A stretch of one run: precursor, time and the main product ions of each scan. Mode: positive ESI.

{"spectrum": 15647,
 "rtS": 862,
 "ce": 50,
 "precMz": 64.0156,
 "peakList": [[40.433, 79], [42.028, 83], [43.111, 77], [44.051, 77], [47.954, 83], [48.285, 90], [49.732, 77], [49.751, 89], [51.172, 81], [51.668, 78], [52.318, 77], [56.293, 87], [58.959, 83], [59.851, 100]]}

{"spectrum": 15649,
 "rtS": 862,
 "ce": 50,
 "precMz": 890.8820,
 "peakList": [[444.177, 96], [527.312, 100], [560.336, 98], [681.077, 91]]}

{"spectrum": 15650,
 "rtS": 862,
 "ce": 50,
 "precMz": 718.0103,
 "peakList": [[121.065, 19], [136.062, 100], [481.952, 27], [662.313, 25]]}

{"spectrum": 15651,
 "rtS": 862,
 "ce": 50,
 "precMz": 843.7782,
 "peakList": [[420.055, 100], [553.809, 82]]}

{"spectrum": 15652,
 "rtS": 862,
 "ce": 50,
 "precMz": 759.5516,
 "peakList": [[84.081, 32], [86.097, 64], [110.071, 100], [129.102, 28]]}

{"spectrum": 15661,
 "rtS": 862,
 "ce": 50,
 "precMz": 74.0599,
 "peakList": [[46.065, 100], [74.060, 9]]}

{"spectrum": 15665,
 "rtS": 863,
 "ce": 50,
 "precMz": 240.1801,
 "peakList": [[52.117, 90], [232.205, 77], [238.200, 100]]}

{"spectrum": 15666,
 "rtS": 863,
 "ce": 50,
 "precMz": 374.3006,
 "peakList": [[50.256, 89], [87.128, 85], [151.478, 100], [158.224, 82], [245.782, 96]]}

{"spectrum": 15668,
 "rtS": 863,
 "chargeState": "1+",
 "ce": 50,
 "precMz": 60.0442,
 "peakList": [[42.034, 2], [43.018, 36], [60.044, 100]]}

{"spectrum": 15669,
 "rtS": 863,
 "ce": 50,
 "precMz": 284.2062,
 "peakList": [[111.045, 80], [119.104, 100], [182.963, 88], [199.199, 79]]}

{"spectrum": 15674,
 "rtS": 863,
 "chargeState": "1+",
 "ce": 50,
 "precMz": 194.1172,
 "peakList": [[58.065, 21], [107.049, 30], [135.044, 100], [194.118, 64]]}

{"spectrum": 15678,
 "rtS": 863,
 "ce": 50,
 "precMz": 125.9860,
 "peakList": [[47.677, 67], [51.158, 79], [51.203, 62], [61.298, 65], [62.325, 67], [84.960, 95], [90.145, 80], [108.045, 100]]}

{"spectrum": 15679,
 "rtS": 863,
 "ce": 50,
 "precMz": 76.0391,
 "peakList": [[40.735, 64], [49.361, 68], [58.065, 80], [76.039, 100]]}

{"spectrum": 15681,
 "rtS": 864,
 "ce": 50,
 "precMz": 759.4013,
 "peakList": [[415.372, 80], [421.465, 76], [446.387, 83], [478.259, 77], [507.412, 80], [520.634, 83], [547.273, 82], [575.769, 100], [605.885, 91], [627.223, 81], [645.498, 98], [658.461, 82], [663.650, 87], [749.371, 83]]}

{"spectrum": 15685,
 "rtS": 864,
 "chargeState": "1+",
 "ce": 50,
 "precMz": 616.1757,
 "peakList": [[497.143, 61], [498.148, 93], [557.157, 81], [616.179, 100]]}

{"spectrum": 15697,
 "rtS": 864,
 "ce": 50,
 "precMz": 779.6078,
 "peakList": [[402.092, 85], [405.297, 84], [433.566, 72], [465.236, 79], [510.406, 82], [573.449, 94], [602.974, 100], [641.324, 97], [706.142, 96], [766.636, 89]]}

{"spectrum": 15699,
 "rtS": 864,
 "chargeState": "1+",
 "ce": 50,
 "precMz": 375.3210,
 "peakList": [[60.694, 81], [75.143, 72], [89.624, 82], [104.970, 72], [114.218, 69], [145.847, 73], [228.430, 100], [262.770, 75], [292.416, 67]]}

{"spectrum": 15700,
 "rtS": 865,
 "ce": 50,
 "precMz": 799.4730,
 "peakList": [[884.042, 90], [1424.028, 80], [3519.704, 100]]}

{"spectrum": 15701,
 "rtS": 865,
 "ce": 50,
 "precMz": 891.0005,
 "peakList": [[956.286, 71], [4031.349, 96], [5543.132, 100]]}

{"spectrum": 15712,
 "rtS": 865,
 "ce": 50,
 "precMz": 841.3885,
 "peakList": [[1714.217, 90], [4155.272, 100]]}

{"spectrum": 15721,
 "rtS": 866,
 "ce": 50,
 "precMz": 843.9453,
 "peakList": [[479.343, 100]]}

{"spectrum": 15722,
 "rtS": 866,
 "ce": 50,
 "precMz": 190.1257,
 "peakList": [[46.620, 45], [56.286, 51], [94.015, 48], [94.035, 42], [115.302, 52], [184.737, 60], [190.128, 100]]}

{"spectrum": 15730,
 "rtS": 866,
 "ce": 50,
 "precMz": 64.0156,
 "peakList": [[48.199, 87], [51.590, 100]]}

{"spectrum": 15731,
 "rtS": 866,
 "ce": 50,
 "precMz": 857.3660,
 "peakList": [[442.355, 100], [446.605, 90], [661.391, 83]]}

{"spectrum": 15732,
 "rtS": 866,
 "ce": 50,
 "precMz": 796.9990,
 "peakList": [[555.002, 100]]}

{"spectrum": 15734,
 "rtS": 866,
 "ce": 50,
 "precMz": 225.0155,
 "peakList": [[50.078, 22], [58.065, 100], [91.047, 23], [114.962, 23], [156.835, 26], [168.070, 63], [170.999, 22]]}

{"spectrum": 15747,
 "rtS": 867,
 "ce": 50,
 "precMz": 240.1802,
 "peakList": [[96.910, 79], [118.887, 100], [119.250, 87], [177.476, 91], [193.722, 91]]}

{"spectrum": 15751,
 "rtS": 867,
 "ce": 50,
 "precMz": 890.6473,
 "peakList": [[639.901, 100]]}

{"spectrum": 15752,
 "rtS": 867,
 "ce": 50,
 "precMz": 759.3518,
 "peakList": [[84.081, 89], [86.096, 100], [102.946, 29], [110.071, 96], [120.081, 50], [129.103, 33], [241.869, 26], [675.198, 34]]}

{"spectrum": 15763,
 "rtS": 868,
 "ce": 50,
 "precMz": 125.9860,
 "peakList": [[55.055, 59], [81.034, 67], [84.959, 87], [87.968, 62], [108.044, 100]]}

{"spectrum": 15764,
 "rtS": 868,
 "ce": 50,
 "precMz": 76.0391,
 "peakList": [[41.651, 44], [47.588, 56], [50.169, 52], [59.731, 60], [68.168, 56], [76.039, 100]]}

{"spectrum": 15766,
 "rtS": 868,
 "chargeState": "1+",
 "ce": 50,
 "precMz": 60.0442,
 "peakList": [[42.034, 2], [43.018, 37], [60.044, 100]]}

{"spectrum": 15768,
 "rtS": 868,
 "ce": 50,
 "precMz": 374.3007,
 "peakList": [[51.698, 92], [56.236, 100], [58.457, 77], [66.955, 87], [68.059, 83], [346.432, 83]]}

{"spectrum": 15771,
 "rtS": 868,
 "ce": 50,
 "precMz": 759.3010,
 "peakList": [[426.450, 100]]}

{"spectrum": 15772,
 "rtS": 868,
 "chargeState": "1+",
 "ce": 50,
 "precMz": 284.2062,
 "peakList": [[54.947, 97], [55.237, 91], [66.441, 93], [94.111, 88], [107.202, 100], [171.886, 90]]}

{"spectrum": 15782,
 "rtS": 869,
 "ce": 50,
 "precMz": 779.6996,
 "peakList": [[408.081, 86], [418.679, 98], [433.859, 85], [436.427, 93], [444.455, 96], [463.208, 82], [467.861, 100], [510.479, 84], [510.817, 84], [546.422, 91], [573.414, 83], [590.727, 86], [611.210, 82], [687.433, 81]]}

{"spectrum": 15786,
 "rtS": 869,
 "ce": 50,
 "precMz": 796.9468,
 "peakList": [[459.514, 89], [733.062, 100], [743.580, 93]]}

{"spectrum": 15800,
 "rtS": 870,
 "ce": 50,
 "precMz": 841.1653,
 "peakList": [[520.977, 100]]}

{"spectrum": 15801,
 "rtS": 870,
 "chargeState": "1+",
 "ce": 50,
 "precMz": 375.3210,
 "peakList": [[63.768, 100], [102.869, 99]]}

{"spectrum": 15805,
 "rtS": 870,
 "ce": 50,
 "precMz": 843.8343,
 "peakList": [[682.823, 100]]}

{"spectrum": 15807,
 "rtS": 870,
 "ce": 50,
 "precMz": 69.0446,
 "peakList": [[55.887, 13], [69.045, 100]]}

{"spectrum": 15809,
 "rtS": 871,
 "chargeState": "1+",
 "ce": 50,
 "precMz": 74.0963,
 "peakList": [[46.065, 10], [74.096, 100]]}

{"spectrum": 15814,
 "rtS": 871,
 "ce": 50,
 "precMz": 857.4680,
 "peakList": [[505.634, 100]]}

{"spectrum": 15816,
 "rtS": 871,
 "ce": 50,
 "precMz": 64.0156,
 "peakList": [[40.588, 86], [40.757, 100], [61.337, 90]]}

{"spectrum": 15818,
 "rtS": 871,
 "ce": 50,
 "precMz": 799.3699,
 "peakList": [[540.523, 79], [687.897, 100]]}

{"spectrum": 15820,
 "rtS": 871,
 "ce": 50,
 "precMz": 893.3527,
 "peakList": [[859.312, 100]]}

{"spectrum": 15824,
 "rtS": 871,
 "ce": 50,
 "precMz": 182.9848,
 "peakList": [[43.921, 81], [55.430, 99], [61.548, 95], [86.930, 89], [136.836, 87], [177.623, 100]]}

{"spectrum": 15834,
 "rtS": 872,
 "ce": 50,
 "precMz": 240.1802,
 "peakList": [[53.913, 82], [56.035, 97], [66.957, 79], [72.964, 83], [77.881, 80], [104.054, 91], [152.002, 89], [184.020, 100], [186.919, 85], [201.946, 80], [202.838, 79], [202.862, 81], [203.852, 96], [220.251, 81]]}

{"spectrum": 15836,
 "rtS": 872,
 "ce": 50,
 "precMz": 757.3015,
 "peakList": [[83.060, 33], [84.081, 73], [86.096, 36], [110.072, 100], [538.878, 29]]}

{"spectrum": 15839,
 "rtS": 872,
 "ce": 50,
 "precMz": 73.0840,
 "peakList": [[56.519, 5], [57.146, 6], [73.084, 100]]}

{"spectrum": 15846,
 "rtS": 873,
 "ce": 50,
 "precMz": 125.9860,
 "peakList": [[42.618, 33], [73.860, 35], [84.960, 64], [108.044, 100]]}

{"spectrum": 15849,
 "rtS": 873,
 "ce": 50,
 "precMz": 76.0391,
 "peakList": [[73.761, 45], [76.039, 100]]}

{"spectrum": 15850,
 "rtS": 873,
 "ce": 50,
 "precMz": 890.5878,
 "peakList": [[2392.534, 94], [3348.500, 100]]}

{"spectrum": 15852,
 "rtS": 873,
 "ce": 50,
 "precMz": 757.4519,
 "peakList": [[84.081, 57], [95.065, 29], [110.071, 100], [155.064, 27], [226.985, 30], [345.694, 34]]}

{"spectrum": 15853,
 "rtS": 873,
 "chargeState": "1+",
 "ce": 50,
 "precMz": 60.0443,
 "peakList": [[42.034, 3], [43.018, 38], [60.044, 100]]}

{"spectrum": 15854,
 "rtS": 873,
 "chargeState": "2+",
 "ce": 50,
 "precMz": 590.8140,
 "peakList": [[208.158, 72], [228.421, 100], [228.581, 77], [397.239, 79], [657.611, 77], [1051.200, 87]]}

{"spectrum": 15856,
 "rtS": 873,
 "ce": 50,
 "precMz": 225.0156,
 "peakList": [[58.065, 100], [77.080, 28], [127.039, 35], [168.069, 71]]}

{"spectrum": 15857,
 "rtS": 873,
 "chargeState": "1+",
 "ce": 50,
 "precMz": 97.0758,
 "peakList": [[46.780, 10], [97.076, 100]]}

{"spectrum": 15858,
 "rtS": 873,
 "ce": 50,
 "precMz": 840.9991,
 "peakList": [[441.890, 100], [453.581, 90], [457.342, 87], [505.668, 83], [562.644, 80], [609.515, 81], [615.303, 88], [625.862, 94], [707.631, 96], [715.672, 86], [736.301, 97], [796.618, 100], [807.959, 99], [817.007, 90]]}

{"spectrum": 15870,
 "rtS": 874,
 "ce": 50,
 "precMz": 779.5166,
 "peakList": [[948.558, 78], [2961.742, 95], [5970.101, 100]]}

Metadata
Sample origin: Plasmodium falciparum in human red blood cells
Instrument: Thermo Orbitrap Exploris 240
This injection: strain: PfD7-GFP; dose: 41 µM; material: red blood cells; health: infected; time: 12 h; chromatography: HILIC; Atlantis Premier BEH Z-HILIC (100 x 2.1mm, 1.7um)
Title: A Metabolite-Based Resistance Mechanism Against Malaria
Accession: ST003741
